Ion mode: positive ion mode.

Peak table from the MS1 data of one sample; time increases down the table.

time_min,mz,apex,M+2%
14.55,508.482,9.1e0,-
14.55,684.651,6.1e0,-
14.56,114.019,8.1e0,-
14.57,115.965,2.2e1,-
14.57,271.091,2.0e1,-
14.57,113.963,1.2e1,-
14.57,578.183,8.1e0,-
14.57,632.622,7.1e0,-
14.58,506.245,1.4e1,-
14.59,483.276,2.6e1,-
14.59,562.546,6.1e0,-
14.59,111.635,4.1e0,-
14.60,452.414,9.1e0,-
14.60,161.974,8.1e0,-
14.60,113.014,2.9e1,-
14.60,483.264,2.0e1,-
14.60,112.086,8.1e0,-
14.61,449.268,2.9e1,-
14.61,101.505,1.5e1,-
14.61,566.557,1.4e1,-
14.61,144.985,1.3e1,-
14.61,484.282,1.1e1,-
14.62,182.962,3.9e1,-
14.62,480.471,9.1e0,-
14.62,660.607,6.8e0,-
14.62,109.524,6.1e0,-
14.62,130.974,4.1e0,-
14.63,223.991,2.9e1,-
14.63,142.989,1.9e1,-
14.63,584.458,8.2e0,-
14.63,167.985,4.1e0,-
14.64,158.965,1.9e1,-
14.65,256.266,2.9e1,-
14.65,659.298,2.1e1,-
14.65,314.282,1.8e1,-
14.65,540.202,1.8e1,-
14.65,110.975,5.1e0,-
14.66,449.259,2.2e1,-
14.66,608.607,9.1e0,-
14.67,140.994,3.6e1,-
14.67,110.021,1.5e1,-
14.67,182.188,1.2e1,-
14.68,654.337,2.9e1,-
14.68,661.621,9.5e0,-
14.68,149.021,8.1e0,-
14.68,626.557,5.1e0,-
14.69,529.209,4.1e0,-
14.69,597.480,4.1e0,-
14.70,223.996,2.8e1,-
14.70,520.495,1.1e1,-
14.70,506.461,9.1e0,-
14.71,483.281,2.9e1,-
14.71,605.587,5.1e0,-
14.71,449.264,1.9e1,-
14.71,543.214,1.3e1,-
14.71,291.612,1.1e1,-
14.71,440.447,5.1e0,-
14.71,273.887,4.1e0,-
14.72,271.099,2.3e1,-
14.72,165.989,1.4e1,-
14.72,594.606,1.3e1,-
14.72,286.917,1.3e1,-
14.72,101.013,1.2e1,-
14.72,101.510,8.3e0,-
14.72,258.913,8.1e0,-
14.72,125.969,6.1e0,-
14.73,102.505,5.1e0,-
14.74,246.876,1.0e1,-
14.74,702.557,6.1e0,-
14.75,140.999,4.3e1,-
14.75,270.102,4.2e1,-
14.75,100.013,2.0e1,-
14.75,644.597,9.8e0,-
14.75,538.200,7.1e0,-
14.75,686.158,6.1e0,-
14.76,158.962,1.3e1,-
14.76,182.193,1.0e1,-
14.76,492.463,1.0e1,-
14.76,484.496,9.5e0,-
14.76,391.280,6.1e0,-
14.76,662.668,5.1e0,-
14.76,186.982,3.8e1,-
14.76,524.533,1.5e1,-
14.76,692.699,6.1e0,-
14.77,270.596,1.4e1,-
14.77,536.516,1.3e1,-
14.77,638.294,1.1e1,-
14.78,534.497,1.6e1,-
14.78,290.608,1.3e1,-
14.78,314.277,1.0e1,-
14.79,302.986,2.0e1,-
14.79,102.130,2.0e1,-
14.79,575.414,4.1e0,-
14.80,483.272,2.9e1,-
14.80,102.125,9.0e0,-
14.80,658.640,8.1e0,-
14.80,128.959,4.1e0,-
14.81,270.096,3.8e1,-
14.81,271.096,1.8e1,-
14.81,466.440,1.1e1,-
